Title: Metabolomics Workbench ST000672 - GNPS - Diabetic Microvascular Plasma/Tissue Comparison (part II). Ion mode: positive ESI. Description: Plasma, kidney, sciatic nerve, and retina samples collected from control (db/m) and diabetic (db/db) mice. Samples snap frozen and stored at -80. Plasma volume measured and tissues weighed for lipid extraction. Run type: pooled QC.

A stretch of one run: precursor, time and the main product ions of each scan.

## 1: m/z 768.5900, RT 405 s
184.0736   25; 627.5337   48; 760.5849   94; 768.5834   100

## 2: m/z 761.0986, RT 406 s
86.0982   3; 125.0006   8; 166.0635   1; 184.0736   100; 185.0757   3
496.3389   2; 758.1542   4

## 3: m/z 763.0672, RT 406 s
86.0981   2; 125.0003   5; 184.0735   100; 185.0765   31; 186.0778   15
760.1552   3

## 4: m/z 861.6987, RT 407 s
184.0735   17; 185.0768   1; 577.5150   1; 718.5302   1; 760.5826   100
761.5874   8; 762.5925   3

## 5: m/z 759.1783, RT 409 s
124.9988   2; 184.0732   100; 185.0763   9; 264.2693   10; 265.2715   4
549.5436   3; 560.5406   12; 561.5439   20; 563.5588   3; 577.5161   5
578.5468   17; 579.5536   23; 597.5655   2; 605.5468   2; 737.5206   2
740.6049   22; 741.6075   83; 756.5438   2

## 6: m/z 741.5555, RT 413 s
251.2580   2; 264.2710   2; 362.2738   2; 403.2767   2; 404.2835   2
561.5393   5; 577.5141   2; 578.5321   4; 585.5245   2; 586.5259   22
600.4863   3; 600.5164   5; 600.5530   10; 698.4856   3; 723.5670   2
724.4937   2; 739.1572   2; 741.5493   100

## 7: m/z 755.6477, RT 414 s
250.2547   1; 251.2561   1; 262.2531   21; 263.2569   15; 264.2681   1
280.2644   2; 281.2658   1; 545.5495   2; 556.5453   2; 557.5495   11
559.5645   2; 574.5537   8; 575.5591   38; 593.5690   5; 736.6129   1
737.6113   100

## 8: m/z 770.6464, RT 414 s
124.9998   1; 184.0736   40; 262.2550   2; 341.3046   4; 342.3084   6
343.3141   3; 572.5411   4; 590.5492   6; 627.5326   9; 628.5392   12
629.5411   100; 655.5686   3; 752.6044   9; 761.5863   1; 768.1411   1

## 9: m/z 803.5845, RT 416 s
184.0745   21; 387.2893   7; 388.2795   4; 388.2986   5; 389.3137   3
391.2818   4; 413.2968   5; 414.2892   3; 416.2950   6; 603.5385   15
604.5378   7; 662.5579   12; 716.5433   3; 744.5521   15; 745.5550   5
785.5557   3; 785.6685   5; 803.5863   100

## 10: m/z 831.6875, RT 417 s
125.0002   1; 184.0737   18; 265.2534   1; 467.3578   3; 603.5318   36
633.6310   1; 633.6592   1; 646.5856   3; 648.5630   1; 651.5966   1
651.6430   2; 669.6600   2; 744.5517   28; 772.5752   1; 813.6520   1
813.6940   2; 829.0482   1; 831.6865   100

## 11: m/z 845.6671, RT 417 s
659.5967   11; 660.5991   100; 787.6026   7

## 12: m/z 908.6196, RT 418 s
220.0322   1; 264.2691   2; 603.6017   1; 605.5499   51; 630.6099   4
648.6303   5; 666.6582   1; 810.5971   2; 810.6505   2; 810.6786   11
824.5735   8; 824.6080   3; 828.6951   6; 872.5712   2; 872.5953   1
872.6257   1; 890.5985   8; 908.6121   100

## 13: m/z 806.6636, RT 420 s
184.0735   8; 250.2534   1; 262.2534   24; 264.2701   2; 280.2646   2
596.5773   2; 608.5759   14; 610.5931   2; 626.5868   44; 644.5988   6
665.5489   1; 748.5839   2; 788.6396   100

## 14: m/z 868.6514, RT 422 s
184.0735   5; 397.3677   7; 683.5948   100; 810.5994   54

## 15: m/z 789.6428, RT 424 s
184.0734   86; 185.0753   37; 186.0776   24; 264.2702   11; 339.2907   5
574.5535   26; 592.5649   32; 604.5358   13; 609.5781   4; 610.5746   8
702.5438   15; 754.6178   100; 772.6280   71; 787.1018   5

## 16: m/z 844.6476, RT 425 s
184.0737   4; 352.2882   1; 659.5968   100; 786.6002   29

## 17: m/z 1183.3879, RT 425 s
289.1523   10; 515.2607   9; 588.3014   10; 659.6089   9; 888.0757   11
937.1039   17; 993.6517   21; 1087.3304   12; 1087.6753   16; 1120.3646   37
1120.6926   60; 1124.2229   9; 1139.7064   10; 1173.2421   10; 1177.7004   20
1178.0319   17; 1178.0713   13; 1183.3844   100

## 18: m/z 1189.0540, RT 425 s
927.5045   6; 937.1170   6; 993.6662   4; 994.1517   5; 1014.5662   4
1087.3400   7; 1087.6661   11; 1113.6378   6; 1120.3390   6; 1120.3704   12
1120.6864   37; 1124.2314   6; 1139.6849   10; 1173.2538   9; 1178.0306   5
1183.3805   51; 1183.7122   100; 1189.0629   4

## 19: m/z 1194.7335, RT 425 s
289.1482   4; 614.3356   3; 887.5606   4; 937.5960   5; 1050.1890   5
1087.6962   7; 1120.3556   15; 1120.3843   5; 1120.6981   25; 1173.2448   10
1173.7561   3; 1177.6857   3; 1178.0463   8; 1183.3883   41; 1183.7151   100
1184.0457   5; 1189.0730   6; 1189.3904   9

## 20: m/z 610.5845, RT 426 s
59.0630   15; 252.2692   8; 264.2685   41; 282.2791   5; 311.2578   4
312.2618   6; 313.2640   5; 328.3195   2; 337.2742   3; 338.2771   7
339.2813   6; 534.5253   3; 562.5580   10; 574.5552   24; 575.4935   26
592.5662   89; 593.5032   6; 610.5844   100

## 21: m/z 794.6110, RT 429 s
184.0730   7; 250.2514   1; 262.2535   2; 264.2660   1; 596.5812   1
598.6064   1; 614.5850   5; 653.5483   12; 776.6404   12; 794.6078   100

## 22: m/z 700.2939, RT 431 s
309.2410   10; 311.2594   100; 313.2701   50; 339.2884   5; 339.3053   11
355.0784   27; 371.1147   11; 388.2613   23; 390.2654   11; 390.2868   55
460.2896   25; 559.4948   55; 559.5225   21; 561.5291   48; 665.4708   30
682.5504   78

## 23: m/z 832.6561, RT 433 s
184.0729   17; 264.2686   15; 282.2793   1; 633.5782   1; 634.5933   8
645.5170   1; 647.5971   79; 652.6048   27; 659.5986   1; 670.6132   4
691.5625   1; 730.5444   1; 731.5831   1; 745.5912   3; 774.5989   100
814.6559   64; 829.9173   1

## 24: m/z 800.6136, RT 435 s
184.0735   12; 262.2542   2; 263.2522   2; 264.2651   1; 337.2737   7
339.2899   3; 341.3047   9; 600.5681   1; 601.5756   3; 602.5819   7
603.5338   17; 618.5871   1; 619.5818   2; 620.5889   10; 621.5430   5
638.6044   6; 782.6370   32; 800.6166   100

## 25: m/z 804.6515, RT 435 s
184.0734   14; 387.2833   1; 388.2625   4; 390.2750   2; 415.3192   5
417.3360   11; 663.5649   7; 746.6024   100; 786.5850   1; 787.6281   1

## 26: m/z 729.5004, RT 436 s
265.2536   5; 266.2573   4; 292.3008   9; 293.3042   8; 305.2845   6
306.2884   5; 339.2896   100; 340.2934   100; 390.2766   93; 391.2805   92
462.2988   13; 463.3021   17; 465.3175   5; 570.5324   4; 587.5401   12
588.5425   94; 711.5511   17; 727.2310   6

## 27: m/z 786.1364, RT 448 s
124.9998   2; 184.0733   100; 185.0757   4; 264.2666   2; 576.5601   2
588.5716   7; 604.5943   2; 605.6030   7; 606.5785   12; 623.6135   5
624.6225   2; 767.6445   10; 768.6385   31

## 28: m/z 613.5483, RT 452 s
312.2613   8; 313.2711   12; 314.2718   25; 315.2793   17; 316.2867   8
337.2757   5; 338.2777   9; 339.2840   16; 340.2892   16; 341.3008   12
342.3008   8; 356.0710   10; 357.0697   14; 358.0692   13; 576.4974   6
576.5189   5; 578.5119   100; 613.5474   79

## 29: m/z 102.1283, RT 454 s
53.0049   1; 58.0681   2; 58.0771   1; 60.0483   41; 60.0846   27
61.0653   1; 67.9915   1; 72.0828   1; 74.0980   1; 84.0855   1
102.1294   100

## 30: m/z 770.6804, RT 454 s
184.0730   8; 250.2534   2; 252.2692   2; 264.2687   23; 278.2827   1
282.2792   2; 560.5790   2; 572.5748   14; 574.5898   2; 590.5860   46
608.5966   6; 752.6381   100

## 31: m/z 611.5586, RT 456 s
263.2334   2; 264.2436   1; 311.2573   2; 312.2607   2; 313.2731   17
314.2773   15; 337.2763   12; 338.2769   16; 339.2894   1; 340.2956   2
576.5060   100; 594.5168   4

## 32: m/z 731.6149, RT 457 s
265.2523   2; 266.2567   2; 294.3155   5; 295.3188   6; 307.3001   6
308.3023   7; 339.2901   99; 340.2938   100; 392.2931   61; 393.2967   62
462.2962   6; 463.3009   8; 467.3351   3; 572.5466   2; 589.5540   5
590.5593   56; 713.5658   9; 729.2418   2

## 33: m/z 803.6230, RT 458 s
184.0740   18; 264.2686   6; 265.2719   7; 339.2901   16; 340.2904   12
341.3076   17; 342.3091   13; 603.5916   8; 604.5903   9; 605.5966   28
606.5524   62; 621.6022   11; 622.6047   12; 623.6075   39; 624.5640   19
640.6240   5; 641.6225   39; 785.6598   100

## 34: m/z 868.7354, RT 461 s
59.0633   2; 184.0730   4; 185.0794   1; 264.2662   2; 390.3075   1
392.2997   1; 612.5871   1; 612.6133   1; 630.6204   7; 648.6228   2
683.5958   2; 781.5942   3; 792.6724   18; 810.5900   2; 810.6412   1
810.6850   4; 850.6673   1; 868.7324   100

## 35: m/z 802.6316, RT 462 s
184.0738   20; 264.2681   5; 265.2726   4; 266.2759   1; 592.5935   2
602.5836   3; 603.5912   5; 604.5927   15; 606.6077   2; 620.5972   2
621.5970   5; 622.6053   18; 640.6172   3; 782.6470   1; 783.6495   2
784.6559   58; 800.0829   1; 802.6400   100

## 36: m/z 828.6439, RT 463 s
184.0729   5; 264.2693   7; 265.2719   7; 266.2753   2; 618.6086   4
628.5995   4; 629.6035   9; 630.6094   24; 632.6244   3; 646.6098   4
647.6149   9; 648.6190   31; 666.6390   8; 768.5192   16; 793.6752   2
809.6743   3; 810.6714   100; 811.6802   2

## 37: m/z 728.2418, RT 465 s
97.1029   2; 135.1149   2; 265.2482   3; 292.2923   3; 305.2871   6
337.2779   3; 339.2883   100; 390.2772   57; 392.2899   2; 462.2979   14
464.3145   4; 587.5354   34; 587.5751   2; 710.5535   2; 726.2266   2

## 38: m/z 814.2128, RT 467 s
86.0987   2; 125.0010   6; 166.0636   1; 184.0739   100; 185.0765   14
634.6157   1; 652.6224   1; 795.6744   6; 796.6744   8; 811.0847   2
812.0846   4

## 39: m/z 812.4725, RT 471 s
264.2695   13; 265.2729   12; 266.2759   4; 282.2794   2; 283.2833   1
602.6128   2; 612.6060   3; 613.6094   6; 614.6142   13; 616.6291   2
630.6171   7; 631.6212   17; 632.6247   41; 649.6295   2; 650.6364   8
792.6676   2; 793.6727   10; 794.6750   100

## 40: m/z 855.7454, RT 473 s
119.0880   10; 184.0744   100; 185.0777   14; 264.2682   22; 342.1330   13
460.2038   10; 612.6123   19; 630.6160   46; 674.6459   11; 675.6409   53
693.6306   9; 693.6611   48; 792.6710   100; 810.6818   36; 810.7192   13
820.6779   22; 837.6965   17; 838.6760   9

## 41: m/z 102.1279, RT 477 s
53.0051   1; 58.0687   4; 59.9014   1; 60.0484   62; 60.0847   29
61.0751   1; 74.1036   1; 84.0831   1; 102.1299   100

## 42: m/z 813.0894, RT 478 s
125.0005   1; 184.0740   54; 262.2541   3; 263.2569   3; 264.2632   2
266.2852   2; 284.2960   6; 302.3060   2; 614.6167   7; 630.6175   2
631.6208   3; 632.6341   87; 633.6360   8; 650.6446   100; 651.6500   14
794.6786   29; 795.6763   6; 811.0835   2

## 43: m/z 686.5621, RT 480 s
203.1854   3; 215.1480   3; 251.1780   3; 269.2266   5; 293.2224   10
311.2263   4; 311.2406   10; 341.0180   3; 341.3051   100; 343.0220   10
385.2718   21; 429.0871   4; 431.0871   4; 651.5244   14; 651.5479   17
669.5231   3; 669.5466   17; 669.5815   9

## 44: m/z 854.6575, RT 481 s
184.0743   9; 264.2715   2; 292.2999   1; 644.6144   1; 644.6445   1
656.6337   6; 658.6623   1; 674.6439   14; 692.6553   12; 795.5349   7
795.6198   1; 836.6970   22; 851.9561   1; 854.6586   100

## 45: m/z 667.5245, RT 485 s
252.2698   1; 253.2737   1; 264.2668   3; 265.2711   2; 619.6192   2
631.6259   6; 649.6281   23; 667.5193   100

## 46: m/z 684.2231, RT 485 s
73.0482   2; 147.0649   5; 207.0306   8; 221.0851   17; 267.0002   10
281.0506   12; 295.0985   3; 324.9872   5; 341.0173   60; 355.0714   34
400.9823   10; 429.0883   100; 445.1125   2; 563.0623   2; 651.1375   2
682.0117   2

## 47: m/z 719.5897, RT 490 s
59.0646   7; 184.0735   12; 185.0721   2; 339.2942   1; 340.2919   2
573.4894   1; 577.5035   3; 577.5323   3; 578.5184   16; 578.5377   8
604.5301   23; 702.4786   2; 719.5822   100

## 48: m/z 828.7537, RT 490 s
184.0732   4; 247.2417   2; 252.2685   6; 264.2680   15; 282.2793   4
366.3737   2; 384.3834   6; 618.6161   16; 630.6155   43; 632.6324   13
648.6263   71; 666.6384   10; 792.6658   1; 808.0933   2; 810.6790   100
812.3252   1; 812.5438   2; 812.9742   1

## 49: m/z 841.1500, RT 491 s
124.9968   2; 184.0732   100; 185.0789   2; 265.2768   2; 448.3561   4
642.6486   3; 655.5601   2; 657.5746   3; 658.6476   2; 659.6478   3
660.6246   2; 660.6562   5; 781.5629   3; 806.6758   2; 822.7047   12
823.6988   10; 824.6828   2; 836.6803   4

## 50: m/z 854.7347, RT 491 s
184.0733   2; 252.2701   1; 264.2694   8; 290.2867   2; 292.3003   2
644.6351   6; 656.6332   34; 658.6491   4; 674.6440   39; 692.6531   4
795.5286   2; 836.6968   100

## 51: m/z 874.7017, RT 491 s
184.0731   11; 689.6431   69; 811.6775   2; 816.6477   100

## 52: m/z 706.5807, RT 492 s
184.0726   15; 263.2361   1; 407.3139   7; 408.3193   17; 409.3221   9
410.3380   4; 550.4283   1; 591.5193   1; 599.4935   2; 600.4821   1
600.5107   5; 601.5101   16; 689.5236   2; 689.5683   6; 689.6161   1
689.6494   1; 704.3718   3; 706.5732   100

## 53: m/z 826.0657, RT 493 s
184.0717   4; 262.2530   12; 263.2566   8; 615.6217   3; 627.6224   6
627.6488   2; 630.6208   5; 644.6306   6; 645.6400   35; 646.6389   13
662.6284   3; 663.6503   7; 664.6576   32; 684.6159   2; 685.6090   27
807.6843   100; 808.6890   13; 816.6556   4

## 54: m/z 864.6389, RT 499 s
146.9817   1; 184.0719   1; 659.5931   2; 681.5790   10; 681.6420   1
723.6326   1; 805.5717   13; 846.7060   1; 861.9219   1; 864.6463   100

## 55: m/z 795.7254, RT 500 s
252.2674   10; 253.2719   6; 264.2684   100; 265.2717   69; 282.2789   10
283.2812   6; 368.3885   4; 369.3913   4; 603.6279   12; 614.6210   17
615.6251   91; 616.6380   4; 617.6404   25; 632.6335   7; 633.6349   46
793.1371   9

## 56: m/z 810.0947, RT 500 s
184.0763   19; 264.2684   41; 390.2866   42; 392.2899   35; 419.3562   87
421.3663   100; 615.6234   35; 617.6434   25; 626.5854   16; 632.6361   28
633.6304   26; 633.6598   12; 669.6154   63; 750.5815   22; 792.6744   70
794.6697   31; 795.6745   30; 795.6998   73

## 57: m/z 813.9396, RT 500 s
184.0738   8; 252.2693   2; 253.2723   1; 264.2687   16; 265.2722   12
282.2797   3; 283.2832   2; 369.3929   1; 603.6266   4; 614.6235   5
615.6259   23; 617.6422   5; 632.6336   15; 633.6357   60; 650.6437   2
651.6474   11; 793.1510   2; 795.6873   100

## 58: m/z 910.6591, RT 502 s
432.3523   6; 492.3722   34; 541.3000   1; 552.3962   3; 612.4113   2
730.5897   1; 815.3488   2; 850.5538   1; 850.6435   14; 852.6224   1
852.6797   1; 875.7053   1; 910.6647   100

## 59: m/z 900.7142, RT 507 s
184.0733   9; 515.2834   2; 715.6586   6; 797.5390   6; 813.6815   1
840.5757   26; 842.6602   100; 900.7165   27

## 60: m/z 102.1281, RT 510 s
53.0075   1; 57.0726   1; 58.0689   4; 60.0475   40; 60.0845   36
72.0829   1; 74.0980   3; 84.0849   1; 102.1295   100
